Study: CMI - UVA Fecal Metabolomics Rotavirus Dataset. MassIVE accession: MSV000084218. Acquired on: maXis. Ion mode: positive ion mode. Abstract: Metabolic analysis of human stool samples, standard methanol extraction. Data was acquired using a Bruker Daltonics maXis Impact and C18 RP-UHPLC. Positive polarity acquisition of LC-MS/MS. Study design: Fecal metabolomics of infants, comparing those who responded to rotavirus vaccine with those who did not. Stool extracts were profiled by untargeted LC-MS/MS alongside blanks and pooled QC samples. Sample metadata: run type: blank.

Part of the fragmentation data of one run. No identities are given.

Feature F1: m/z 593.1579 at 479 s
415.0480 (110)
373.0821 (132)
357.0707 (205)
356.0783 (254)
355.0721 (999)
344.9763 (164)
299.0631 (301)
286.0142 (146)
285.0111 (260)
281.0550 (108)
267.0008 (156)
248.9935 (122)
239.0939 (132)
209.0129 (106)

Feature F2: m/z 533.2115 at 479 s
531.3604 (264)
425.1520 (206)
369.1409 (348)
367.1685 (203)
355.0679 (206)
299.0616 (999)
293.1441 (342)
285.0103 (251)
227.0237 (538)
225.0427 (648)
223.0629 (867)
211.0291 (390)
207.0322 (429)
191.0006 (322)

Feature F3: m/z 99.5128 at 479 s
98.0074 (246)
97.0098 (999)
96.0088 (42)
89.0021 (130)
88.0046 (487)
87.0044 (60)
83.9949 (43)

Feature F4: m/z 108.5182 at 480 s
107.0148 (392)
105.9798 (415)
105.0134 (330)
100.9526 (315)
99.0331 (369)
98.9655 (377)
98.0082 (991)
97.0093 (860)
96.0120 (899)
88.0038 (953)
87.0042 (999)
82.0006 (292)
78.9993 (369)
78.0007 (353)

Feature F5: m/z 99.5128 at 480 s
98.0059 (128)
97.0103 (999)
96.0107 (107)
89.0036 (255)
88.0040 (266)
87.0056 (76)
75.9269 (42)

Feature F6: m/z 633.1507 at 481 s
633.1511 (999)
373.1022 (81)
372.1028 (32)
371.0994 (30)
358.0701 (22)
357.0720 (73)
356.0717 (48)
355.0736 (46)
301.0597 (38)
299.0617 (22)
285.0089 (28)
226.0464 (21)
225.0434 (59)
223.0640 (58)

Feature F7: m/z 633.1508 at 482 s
633.1513 (999)
431.0890 (33)
374.1021 (28)
373.1033 (84)
372.1064 (47)
371.1020 (42)
357.0667 (82)
355.0714 (44)
301.0612 (37)
299.0647 (35)
287.0100 (31)
225.0586 (39)
224.0670 (28)
223.0648 (73)

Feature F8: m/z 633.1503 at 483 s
633.1517 (999)
373.1015 (61)
372.1007 (40)
371.1078 (55)
357.0704 (93)
356.0728 (60)
355.0721 (37)
301.0597 (44)
299.0716 (33)
285.0096 (32)
227.0420 (34)
225.0599 (30)
225.0473 (29)
223.0649 (66)

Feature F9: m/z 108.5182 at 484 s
107.0155 (206)
106.0720 (43)
106.0156 (999)
98.0142 (309)
97.0076 (388)
96.0098 (612)
95.0097 (171)
94.0404 (121)
91.0083 (142)
89.0007 (128)
88.0063 (107)
87.0055 (167)
76.9318 (85)

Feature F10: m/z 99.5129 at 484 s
98.0072 (188)
97.0098 (999)
96.9605 (42)
89.0018 (268)
88.0046 (375)
87.0040 (110)
83.9964 (98)
79.9972 (46)

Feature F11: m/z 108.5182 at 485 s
106.0159 (388)
105.0138 (316)
98.0132 (359)
97.0106 (999)
96.0099 (978)
95.9558 (85)
95.9226 (85)
88.0038 (587)
87.0036 (974)
81.9305 (53)

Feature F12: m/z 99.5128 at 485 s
98.0083 (163)
97.0102 (999)
96.0135 (72)
89.0035 (87)
88.0051 (406)
78.9991 (59)

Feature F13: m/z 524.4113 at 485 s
522.3222 (372)
521.3082 (515)
331.3044 (999)
314.2999 (188)
300.8563 (188)
298.9629 (211)
245.0447 (215)
239.9451 (278)
239.1024 (202)
198.9255 (188)
173.0246 (336)
163.0065 (354)
134.0155 (202)
130.9985 (305)

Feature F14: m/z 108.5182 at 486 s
107.0165 (234)
106.0130 (163)
100.0157 (184)
98.0086 (198)
97.0102 (701)
96.0102 (999)
94.0978 (135)
93.0572 (120)
93.0014 (128)
88.9995 (322)
88.0044 (779)
87.0044 (159)
86.0075 (322)
83.9956 (110)

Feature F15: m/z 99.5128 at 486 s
98.0069 (419)
97.0099 (999)
89.0020 (77)
88.0047 (569)
78.9970 (140)

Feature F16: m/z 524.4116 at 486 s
522.3024 (271)
521.3082 (999)
421.1768 (247)
378.2720 (470)
367.2713 (228)
332.3083 (373)
331.3077 (630)
307.8792 (228)
303.0242 (257)
299.0623 (480)
266.9958 (393)
266.8843 (242)
191.0058 (247)
130.0762 (242)

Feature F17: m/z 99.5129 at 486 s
98.0072 (231)
97.0103 (999)
96.0108 (139)
89.0023 (114)
88.0048 (411)
87.0051 (126)
79.9959 (41)
78.9989 (89)

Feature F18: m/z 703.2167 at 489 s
622.0156 (282)
429.0886 (232)
373.0902 (253)
372.1017 (239)
371.1007 (999)
359.0289 (339)
355.0758 (578)
299.0645 (632)
285.0080 (528)
281.0546 (318)
266.9972 (303)
265.0243 (218)
225.0441 (788)
223.0681 (364)

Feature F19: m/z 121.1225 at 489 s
118.9598 (460)
117.9608 (949)
115.9647 (929)
114.9816 (110)
107.0156 (999)
106.0153 (410)
98.9649 (609)
98.0079 (500)
97.0125 (400)
92.9459 (260)

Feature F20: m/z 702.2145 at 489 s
699.4285 (342)
698.4122 (283)
579.9869 (185)
446.1232 (205)
429.0855 (267)
371.1028 (999)
359.0308 (323)
355.0712 (258)
299.0650 (384)
286.0113 (188)
281.0494 (177)
225.0478 (575)
223.0654 (556)
167.0579 (356)

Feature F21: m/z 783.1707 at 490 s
783.1700 (999)
781.1832 (148)
737.0492 (114)
696.0101 (178)
563.7820 (114)
357.0696 (154)
324.8593 (105)
299.0606 (163)
268.9738 (172)
251.9697 (117)
245.9562 (148)
204.0928 (105)
190.0020 (141)
123.0835 (307)

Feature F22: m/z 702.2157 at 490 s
579.9898 (306)
445.1244 (521)
429.0928 (774)
371.1080 (999)
359.0356 (390)
356.0718 (350)
355.0692 (578)
299.0670 (384)
285.0108 (584)
281.0542 (393)
225.0402 (627)
223.0623 (312)
207.0337 (384)
167.0573 (309)

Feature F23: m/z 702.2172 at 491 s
445.1153 (311)
430.0858 (288)
429.0951 (491)
372.1035 (520)
371.1053 (999)
355.0752 (534)
299.0641 (392)
297.0843 (334)
285.0138 (418)
281.0495 (308)
266.9986 (282)
225.0454 (412)
223.0658 (383)
207.0334 (398)

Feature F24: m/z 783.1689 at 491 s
783.1785 (999)
781.5202 (151)
781.1906 (311)
678.5762 (142)
519.8973 (125)
391.0458 (134)
359.0301 (122)
301.0642 (183)
251.9643 (125)
224.0750 (174)
208.0306 (119)
147.0686 (113)
143.1194 (142)
109.0693 (134)

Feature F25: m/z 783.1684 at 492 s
783.1705 (995)
781.1819 (999)
413.2914 (184)
356.0797 (214)
328.0265 (184)
297.0682 (165)
296.3029 (184)
285.0158 (306)
233.8047 (153)
227.0359 (168)
223.0631 (230)
211.2029 (157)
184.0829 (176)
86.0964 (161)

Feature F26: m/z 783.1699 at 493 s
783.1725 (999)
781.1926 (641)
695.0008 (200)
684.2039 (150)
599.9518 (169)
589.6125 (142)
539.6973 (154)
373.0547 (165)
361.0244 (242)
324.9922 (173)
296.1274 (219)
243.9486 (215)
184.0756 (150)
149.0448 (150)

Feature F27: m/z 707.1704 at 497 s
707.1725 (999)
622.0197 (52)
537.4937 (52)
447.1047 (52)
373.0960 (110)
359.0291 (53)
357.0599 (71)
299.0664 (55)
266.9983 (63)
225.0449 (46)
224.0683 (65)
117.0949 (56)
97.0953 (46)
91.0576 (82)

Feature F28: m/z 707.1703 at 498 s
707.1654 (999)
579.9827 (102)
431.0952 (57)
373.1028 (123)
371.1046 (65)
357.0710 (104)
343.0080 (60)
299.0645 (139)
285.0099 (76)
244.1749 (59)
225.0461 (96)
224.0592 (73)
223.0640 (65)
207.0332 (161)

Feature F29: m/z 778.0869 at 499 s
736.0378 (206)
695.0005 (166)
693.9903 (999)
607.5687 (83)
605.5537 (117)
604.5461 (78)
429.9438 (84)
371.1013 (96)
317.9387 (87)
299.0619 (97)
246.9194 (105)
225.9309 (111)
225.0434 (135)
207.0303 (82)

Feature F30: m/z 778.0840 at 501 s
737.0349 (67)
736.0349 (175)
694.9978 (142)
693.9937 (999)
606.5560 (48)
605.5446 (52)
449.9610 (54)
373.1062 (59)
371.1052 (123)
355.0735 (90)
299.0791 (57)
297.9413 (55)
243.9404 (58)
225.9311 (122)

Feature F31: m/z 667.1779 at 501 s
431.0892 (629)
430.0900 (894)
429.0893 (899)
361.0229 (480)
360.0325 (699)
359.0302 (999)
355.0695 (465)
299.0628 (430)
267.0047 (465)
225.0416 (929)
167.0539 (804)
150.0489 (335)
149.0462 (370)
147.0679 (460)

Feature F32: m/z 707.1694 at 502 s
707.1714 (999)
622.0223 (35)
580.0005 (55)
431.0922 (58)
429.0786 (39)
373.1195 (67)
372.1018 (54)
371.0997 (110)
361.0264 (42)
357.0717 (70)
299.0617 (40)
297.0804 (35)
287.0066 (35)
226.0439 (39)

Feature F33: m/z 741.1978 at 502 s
566.5369 (189)
565.5359 (310)
360.0279 (327)
359.0300 (607)
344.9813 (199)
300.0742 (391)
299.0623 (999)
283.0259 (226)
281.0514 (175)
267.0017 (233)
239.0966 (388)
195.0089 (196)
167.0560 (290)
149.0439 (459)

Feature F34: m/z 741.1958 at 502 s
566.5181 (363)
565.5208 (306)
505.1045 (190)
503.1060 (168)
429.0940 (221)
415.0385 (288)
359.0328 (253)
355.0707 (183)
301.0692 (210)
300.0633 (316)
299.0621 (999)
239.0950 (216)
167.0553 (248)
149.0461 (330)

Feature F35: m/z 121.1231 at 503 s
116.9557 (266)
115.9664 (289)
103.9547 (178)
97.0085 (999)
88.9995 (122)
76.0036 (411)

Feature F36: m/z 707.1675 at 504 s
707.1694 (999)
579.9787 (35)
431.0891 (56)
373.0980 (48)
372.1031 (44)
371.1052 (67)
357.0683 (56)
356.0812 (46)
355.0744 (59)
299.0762 (33)
299.0609 (41)
225.0568 (41)
224.0633 (56)
223.0658 (46)

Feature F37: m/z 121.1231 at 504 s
117.9611 (999)
116.9729 (590)
106.0189 (323)
103.9575 (314)
100.0154 (590)
97.9529 (323)
97.0129 (342)
89.0374 (276)
88.0045 (152)

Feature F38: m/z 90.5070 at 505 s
88.0050 (999)
87.0036 (197)
78.9311 (202)

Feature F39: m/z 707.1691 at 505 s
707.1705 (999)
579.9769 (102)
373.1038 (55)
372.1022 (75)
371.1031 (40)
357.0721 (66)
356.0673 (30)
355.0708 (45)
301.0612 (29)
300.0666 (50)
299.0696 (53)
267.0038 (42)
225.0532 (27)
224.0668 (64)

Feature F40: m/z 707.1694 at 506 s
707.1691 (999)
579.9781 (33)
446.1264 (32)
431.0872 (39)
373.1044 (70)
372.1053 (41)
371.1061 (37)
357.0695 (34)
299.0764 (40)
285.0120 (36)
226.0457 (44)
225.0441 (47)
223.0654 (44)
207.0323 (40)

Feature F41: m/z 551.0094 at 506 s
536.9955 (330)
527.9882 (359)
480.9957 (397)
342.1856 (191)
321.9224 (234)
306.9622 (225)
258.2206 (201)
237.1144 (205)
123.0423 (268)
117.9607 (674)
115.9631 (999)
101.0600 (229)
99.1177 (201)
95.0836 (191)

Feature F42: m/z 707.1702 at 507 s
707.1711 (999)
447.1169 (25)
373.1067 (90)
372.1048 (55)
371.1018 (45)
357.0663 (45)
355.0712 (42)
300.0640 (42)
299.0720 (41)
297.0822 (27)
227.0419 (27)
225.0463 (38)
223.0641 (54)
167.0565 (32)

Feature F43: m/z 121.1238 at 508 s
117.9600 (557)
115.9667 (999)
114.9795 (450)
106.0168 (259)
95.0590 (229)
94.0649 (389)
90.9345 (236)
88.0044 (801)
79.0001 (404)

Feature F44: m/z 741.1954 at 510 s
567.5256 (353)
566.5353 (658)
565.5203 (999)
415.0359 (333)
359.0290 (345)
355.0715 (396)
301.0612 (247)
300.0584 (333)
299.0598 (670)
295.1060 (215)
285.0103 (486)
281.0605 (219)
239.0986 (341)
151.0263 (247)

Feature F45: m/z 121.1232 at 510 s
118.9578 (679)
116.9761 (773)
115.9584 (471)
112.9124 (999)
84.9940 (509)
83.9304 (603)
79.0562 (679)
76.9507 (547)

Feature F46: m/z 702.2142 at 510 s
445.1205 (250)
430.0897 (268)
429.0916 (511)
372.1061 (311)
371.1019 (999)
359.0292 (277)
356.0706 (207)
355.0706 (554)
300.0643 (214)
299.0624 (559)
297.0855 (390)
285.0104 (387)
225.0446 (365)
223.0648 (483)

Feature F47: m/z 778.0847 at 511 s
736.0357 (247)
694.9908 (290)
693.9919 (999)
561.9907 (109)
449.9543 (164)
445.1192 (94)
317.9469 (119)
299.0640 (166)
285.0074 (86)
266.9996 (133)
243.9415 (113)
226.9148 (92)
225.9279 (134)
162.9630 (97)

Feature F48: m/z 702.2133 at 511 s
445.1244 (396)
429.0923 (543)
372.1060 (389)
371.1052 (999)
359.0309 (398)
355.0726 (614)
300.0678 (265)
299.0648 (640)
285.0119 (466)
281.0507 (308)
267.0000 (365)
225.0423 (638)
223.0663 (755)
149.0452 (356)

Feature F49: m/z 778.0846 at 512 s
736.0312 (270)
694.9863 (165)
693.9932 (999)
605.5424 (127)
581.9854 (97)
561.9751 (108)
541.9658 (91)
445.1208 (106)
300.0714 (103)
297.9361 (100)
285.0159 (100)
243.9437 (142)
225.9313 (102)
225.0433 (95)

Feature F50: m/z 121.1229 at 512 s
118.9706 (766)
116.9739 (753)
115.9640 (766)
107.0115 (506)
106.0125 (999)
105.0707 (520)
103.0558 (424)
98.0048 (493)
95.9498 (534)
80.9311 (452)

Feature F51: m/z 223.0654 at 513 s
223.0664 (967)
210.0240 (201)
209.0139 (999)
208.0305 (217)
207.0328 (779)
201.9729 (180)
200.9770 (525)
191.0008 (779)
189.0222 (221)
182.9619 (285)
155.9734 (465)
151.9451 (197)
100.9532 (193)
97.0649 (177)

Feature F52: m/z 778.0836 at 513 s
736.0380 (427)
694.9984 (243)
693.9914 (999)
561.9911 (133)
521.9739 (85)
373.1139 (98)
372.1011 (90)
371.1016 (240)
357.0639 (117)
355.0726 (93)
299.0655 (102)
245.9370 (88)
243.9445 (131)
223.0696 (100)

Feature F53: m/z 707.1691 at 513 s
707.1700 (999)
431.0916 (36)
429.0900 (38)
374.1041 (30)
373.1018 (72)
371.1006 (57)
357.0664 (49)
356.0711 (33)
355.0722 (42)
299.0666 (40)
287.0082 (29)
285.0131 (38)
225.0462 (62)
223.0640 (39)

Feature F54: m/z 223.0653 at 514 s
223.0635 (866)
210.0143 (222)
209.0136 (999)
208.0343 (140)
207.0339 (750)
198.9569 (90)
191.0009 (679)
184.0028 (109)
169.0377 (153)
151.0219 (252)
137.9649 (102)
137.0106 (96)
118.9978 (82)
84.9385 (131)

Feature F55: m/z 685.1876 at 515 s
445.1250 (299)
430.0921 (386)
429.0894 (949)
371.1046 (549)
359.0287 (534)
356.0706 (369)
355.0727 (962)
299.0629 (616)
285.0126 (533)
267.0007 (395)
225.0443 (999)
223.0660 (728)
207.0335 (308)
167.0568 (312)

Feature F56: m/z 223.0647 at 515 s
223.0636 (999)
211.0105 (112)
209.0137 (583)
208.0294 (128)
207.0344 (663)
200.9766 (247)
196.9750 (178)
191.0033 (592)
182.9595 (150)
169.7893 (125)
137.9635 (90)
133.0112 (130)
94.9456 (110)
84.9361 (128)

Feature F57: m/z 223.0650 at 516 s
223.0619 (999)
214.9900 (102)
209.0139 (336)
207.0338 (381)
200.9720 (464)
191.9983 (116)
191.0027 (284)
187.9667 (111)
182.9623 (232)
177.9579 (104)
155.9730 (189)
124.9433 (104)
122.8979 (90)
84.9373 (118)

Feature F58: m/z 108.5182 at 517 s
106.0157 (999)
98.9481 (109)
98.0100 (548)
97.9818 (137)
97.0127 (165)
96.0100 (238)
88.0042 (612)
87.0051 (177)
81.0674 (109)

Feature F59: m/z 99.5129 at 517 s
98.0073 (194)
97.0101 (999)
96.0117 (65)
89.0038 (172)
88.0046 (288)
87.0061 (79)
78.9993 (61)

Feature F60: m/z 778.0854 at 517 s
736.0368 (185)
694.9995 (149)
693.9896 (999)
561.9692 (103)
372.1046 (89)
371.1046 (194)
356.0756 (87)
355.0760 (130)
317.9395 (84)
299.0609 (110)
297.9318 (78)
285.0108 (90)
225.9323 (114)
223.0623 (81)

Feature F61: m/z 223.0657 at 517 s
207.1333 (177)
200.9747 (999)
182.9672 (215)
159.9441 (169)
156.9828 (522)
155.9763 (546)
151.0228 (307)
147.1132 (173)
141.9336 (184)
140.9527 (173)
137.0090 (158)
122.0690 (165)
109.1036 (192)
96.9380 (330)

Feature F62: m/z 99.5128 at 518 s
98.0087 (254)
97.0101 (999)
89.0008 (162)
88.0044 (428)

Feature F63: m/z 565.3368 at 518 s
565.3381 (816)
328.3446 (93)
327.3434 (139)
311.3143 (93)
310.3129 (999)
309.3295 (196)
299.3067 (87)
283.2901 (125)
282.2795 (616)
281.2985 (377)
267.2731 (98)
130.9621 (72)
121.0196 (78)
85.1006 (73)

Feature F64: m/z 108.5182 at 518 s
107.0154 (237)
106.0153 (999)
100.0102 (156)
98.0168 (218)
98.0040 (317)
97.0095 (772)
96.0083 (355)
89.9096 (218)
89.0029 (241)
86.0072 (232)
85.9333 (232)
81.0668 (256)
80.9398 (208)
78.9995 (426)

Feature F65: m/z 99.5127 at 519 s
98.0079 (326)
97.0100 (999)
89.0025 (178)
88.0041 (243)
83.9983 (97)
79.9980 (86)
79.0018 (71)
76.9331 (75)

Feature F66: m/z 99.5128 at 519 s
98.0082 (291)
97.0094 (999)
89.0017 (169)
88.0045 (792)
87.0044 (93)
79.0008 (97)

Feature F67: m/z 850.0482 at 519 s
850.0466 (67)
809.0085 (183)
808.0009 (999)
675.9880 (122)
371.1027 (47)
355.0728 (45)
319.9319 (43)
299.9285 (70)
245.9359 (82)
228.9111 (49)
175.9899 (46)

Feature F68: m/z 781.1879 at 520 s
781.1882 (510)
736.0520 (160)
694.9891 (107)
693.9896 (999)
357.0702 (160)
355.0794 (96)
299.0604 (138)
297.9434 (76)
285.0115 (82)
243.9426 (85)
241.9445 (105)
226.0505 (100)
225.0456 (127)
224.0664 (83)

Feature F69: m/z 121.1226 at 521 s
116.9740 (577)
115.9654 (999)
109.0161 (522)
103.9553 (721)
98.9593 (233)
98.0077 (344)
88.0023 (322)
86.9433 (255)
76.9326 (278)

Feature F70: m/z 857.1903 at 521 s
857.1873 (999)
855.2087 (344)
600.6887 (67)
447.1270 (81)
431.0728 (80)
429.0909 (80)
374.1025 (118)
372.1080 (113)
371.1114 (105)
357.0630 (80)
223.0658 (100)
207.0345 (116)
191.0755 (73)
177.0088 (78)

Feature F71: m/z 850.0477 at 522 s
850.0463 (102)
809.0035 (168)
808.0022 (999)
675.9930 (50)
371.1020 (41)
355.0726 (50)
245.9379 (62)
227.9267 (55)

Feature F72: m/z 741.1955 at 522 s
566.5217 (228)
565.5213 (226)
429.0910 (326)
359.0279 (362)
356.0750 (185)
301.0645 (195)
300.0649 (253)
299.0630 (999)
281.0491 (214)
266.9992 (234)
225.0454 (281)
207.0316 (250)
167.0555 (241)
149.0451 (241)

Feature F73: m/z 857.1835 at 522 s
857.1855 (999)
855.2082 (710)
431.0956 (130)
430.0983 (171)
362.1980 (143)
359.0385 (133)
356.0793 (230)
300.0633 (149)
285.0118 (214)
263.1746 (130)
256.0092 (164)
228.0471 (202)
190.9022 (136)
167.0578 (254)

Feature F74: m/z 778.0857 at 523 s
736.0405 (180)
694.9949 (171)
694.0001 (999)
561.9739 (146)
449.9510 (113)
445.1249 (215)
373.1017 (123)
372.1049 (198)
371.1035 (410)
355.0753 (183)
299.0601 (218)
281.0521 (174)
243.9413 (133)
225.0428 (459)

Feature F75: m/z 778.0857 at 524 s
736.0461 (262)
694.9911 (207)
693.9899 (999)
605.5524 (151)
561.9749 (126)
429.0901 (128)
372.1010 (82)
371.1049 (319)
359.0371 (97)
355.0724 (206)
299.0651 (286)
285.0113 (219)
225.9324 (141)
225.0438 (189)

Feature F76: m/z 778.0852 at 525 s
736.0431 (235)
694.9921 (199)
693.9910 (999)
372.0998 (102)
371.0952 (146)
355.0788 (282)
300.0559 (112)
299.0631 (153)
285.0121 (391)
281.0559 (121)
266.9980 (136)
243.9466 (211)
242.9338 (109)
225.0452 (187)

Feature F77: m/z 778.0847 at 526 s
736.0396 (269)
694.9911 (205)
693.9901 (999)
561.9733 (169)
429.9488 (144)
429.0983 (126)
373.0905 (136)
371.0978 (181)
359.0335 (172)
355.0696 (248)
299.0624 (274)
266.9991 (124)
225.0421 (121)
207.0289 (125)

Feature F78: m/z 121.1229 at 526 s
119.0093 (383)
117.9579 (340)
115.9648 (988)
114.9822 (882)
110.0157 (733)
109.0148 (425)
107.0141 (500)
106.0144 (414)
103.9551 (510)
103.1044 (351)
98.0129 (361)
97.0087 (999)
88.0036 (393)
76.9337 (372)

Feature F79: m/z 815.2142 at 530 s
430.0933 (171)
429.0931 (206)
417.0205 (166)
415.0340 (166)
355.0734 (999)
301.0645 (181)
299.0630 (838)
286.0091 (164)
285.0105 (313)
281.0537 (253)
239.0983 (579)
225.0466 (353)
147.0667 (176)
91.0586 (169)

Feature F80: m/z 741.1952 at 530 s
566.5245 (187)
565.5210 (206)
503.1058 (276)
429.0915 (231)
415.0362 (257)
359.0299 (411)
355.0715 (194)
300.0637 (190)
299.0636 (999)
281.0512 (199)
239.0997 (224)
225.0446 (195)
167.0574 (230)
149.0452 (245)

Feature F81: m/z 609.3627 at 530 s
609.3640 (999)
400.9640 (67)
363.2087 (55)
289.1705 (54)
285.0091 (54)
227.1305 (59)
225.0471 (58)
191.0331 (53)
181.0833 (94)
155.0318 (68)
153.0476 (64)
145.0133 (53)
133.9781 (63)
118.0887 (58)

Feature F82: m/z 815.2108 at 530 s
729.9668 (266)
429.0930 (264)
384.9570 (241)
361.0262 (205)
356.0762 (480)
355.0737 (999)
299.0626 (672)
266.9958 (211)
239.0936 (358)
225.0482 (214)
221.0848 (380)
168.0599 (203)
167.0564 (341)
149.0457 (372)

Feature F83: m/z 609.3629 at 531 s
609.3647 (999)
536.7500 (48)
483.9855 (51)
430.2014 (56)
419.1032 (69)
356.0855 (55)
340.2133 (63)
299.0557 (55)
214.9605 (59)
193.1973 (59)
187.0295 (56)
112.0898 (51)
110.9964 (58)
91.0491 (48)

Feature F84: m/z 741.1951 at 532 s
565.5250 (140)
503.1079 (128)
429.0896 (253)
415.0354 (219)
359.0311 (321)
355.0722 (210)
301.0631 (130)
300.0615 (170)
299.0616 (999)
281.0542 (125)
239.0968 (296)
225.0442 (184)
167.0559 (324)
149.0450 (190)

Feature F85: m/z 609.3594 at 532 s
609.3636 (999)
568.1780 (38)
515.0265 (48)
488.2331 (55)
412.2025 (43)
333.0824 (40)
307.1985 (49)
285.0114 (74)
276.9703 (41)
272.9677 (41)
271.1195 (53)
239.0731 (59)
185.0731 (38)
167.0572 (37)

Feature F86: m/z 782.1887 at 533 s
782.1906 (999)
737.0490 (99)
695.9868 (80)
694.9926 (381)
693.9930 (463)
431.0827 (101)
373.1090 (110)
371.1054 (72)
357.0677 (132)
356.0671 (75)
355.0697 (173)
299.0621 (84)
287.0143 (70)
243.9494 (83)

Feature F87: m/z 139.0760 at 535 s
139.0772 (999)
125.0598 (54)
122.0991 (39)
116.9703 (92)
111.0158 (23)
105.0685 (60)
98.9864 (26)
97.0683 (38)
95.9528 (60)
80.9525 (29)

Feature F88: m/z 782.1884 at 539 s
782.1877 (999)
737.0530 (84)
694.9934 (166)
693.9908 (495)
447.1169 (83)
431.0849 (102)
429.0843 (73)
373.1061 (123)
371.1077 (102)
361.0341 (99)
356.0709 (174)
299.0656 (96)
225.9326 (89)
167.0562 (114)

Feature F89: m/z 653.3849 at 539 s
653.3896 (999)
650.1774 (51)
532.9134 (58)
502.6868 (48)
405.2270 (82)
386.3437 (50)
345.1561 (49)
309.1322 (45)
282.2741 (94)
267.2722 (55)
216.0564 (49)
210.0815 (51)
175.1451 (49)
171.0113 (51)

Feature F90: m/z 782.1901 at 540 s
782.1880 (999)
694.9970 (162)
693.9861 (396)
448.1224 (91)
373.1011 (178)
372.1110 (109)
371.1096 (124)
357.0721 (160)
356.0688 (222)
299.0704 (114)
285.0334 (61)
267.0011 (98)
227.0420 (100)
225.0428 (73)

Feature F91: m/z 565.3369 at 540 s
565.3320 (999)
520.0140 (45)
328.3543 (47)
327.3345 (120)
310.3129 (261)
304.1649 (45)
300.3156 (76)
283.2841 (117)
282.2820 (220)
281.2972 (66)
238.1232 (48)
227.0901 (72)
214.0872 (47)
95.0853 (109)
